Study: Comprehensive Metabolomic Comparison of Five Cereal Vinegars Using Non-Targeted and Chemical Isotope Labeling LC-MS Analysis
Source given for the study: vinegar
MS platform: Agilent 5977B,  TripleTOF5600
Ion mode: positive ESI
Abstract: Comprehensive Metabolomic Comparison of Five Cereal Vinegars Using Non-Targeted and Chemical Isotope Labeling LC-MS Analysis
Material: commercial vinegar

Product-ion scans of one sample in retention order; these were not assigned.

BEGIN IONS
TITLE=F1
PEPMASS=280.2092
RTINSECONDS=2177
57.0721 7
58.0757 3
65.0385 16
78.0428 6
93.0359 4
94.0375 6
95.0032 4
121.0280 15
122.0320 14
128.0640 6
149.0228 95
150.0257 100
154.0813 3
172.0454 7
174.0513 12
201.0362 15
201.0507 8
202.0500 97
END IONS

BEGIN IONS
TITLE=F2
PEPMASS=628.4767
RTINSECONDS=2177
136.0380 100
END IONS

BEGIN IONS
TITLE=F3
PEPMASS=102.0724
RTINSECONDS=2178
58.0670 100
59.0625 4
72.0808 11
74.0967 17
END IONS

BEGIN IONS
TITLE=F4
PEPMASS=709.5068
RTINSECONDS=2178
440.2173 30
495.2462 37
495.2735 5
496.2696 58
552.3433 56
608.3662 6
608.3876 35
608.4052 52
664.4426 100
664.4752 55
709.5143 41
END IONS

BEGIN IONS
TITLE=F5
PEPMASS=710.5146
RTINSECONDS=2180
441.1911 17
441.2047 53
496.2961 36
497.2696 27
563.4908 39
608.4059 10
609.4245 70
665.4186 53
665.4587 21
665.4819 86
710.5202 100
END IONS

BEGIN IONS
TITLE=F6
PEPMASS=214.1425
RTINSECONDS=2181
70.0678 30
81.0719 17
83.0464 14
84.0842 4
100.0747 12
115.0520 4
117.0528 13
128.0686 18
132.0609 27
150.0602 14
168.0828 20
180.0676 16
195.0700 22
196.0914 43
197.0895 79
198.0795 11
198.1034 44
212.0969 100
END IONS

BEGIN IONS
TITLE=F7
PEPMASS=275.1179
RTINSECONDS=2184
57.0761 13
77.0406 12
88.0770 21
142.0720 16
201.0482 31
202.0529 100
257.2652 14
END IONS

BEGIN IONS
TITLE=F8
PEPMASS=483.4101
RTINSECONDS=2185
69.0492 28
111.0445 12
483.4094 100
END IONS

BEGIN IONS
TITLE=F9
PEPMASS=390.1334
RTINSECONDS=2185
73.0449 8
73.0517 23
75.0477 5
80.9483 6
224.9286 19
250.9735 20
252.9676 31
266.9968 34
268.0037 15
268.9834 93
269.0015 58
283.0486 5
357.0506 18
357.0702 100
373.0914 48
373.1198 12
END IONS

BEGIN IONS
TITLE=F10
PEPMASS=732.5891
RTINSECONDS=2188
80.9507 53
133.0855 38
174.0124 35
177.1097 17
185.0797 40
256.8256 63
304.8846 69
358.8982 37
432.6958 41
475.3315 100
476.3431 14
496.8464 29
547.3289 92
END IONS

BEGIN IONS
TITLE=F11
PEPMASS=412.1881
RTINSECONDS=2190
91.0573 4
234.0742 14
320.2606 25
396.1612 100
412.1912 19
END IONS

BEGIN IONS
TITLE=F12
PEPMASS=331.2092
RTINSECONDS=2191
98.9870 100
176.9942 12
END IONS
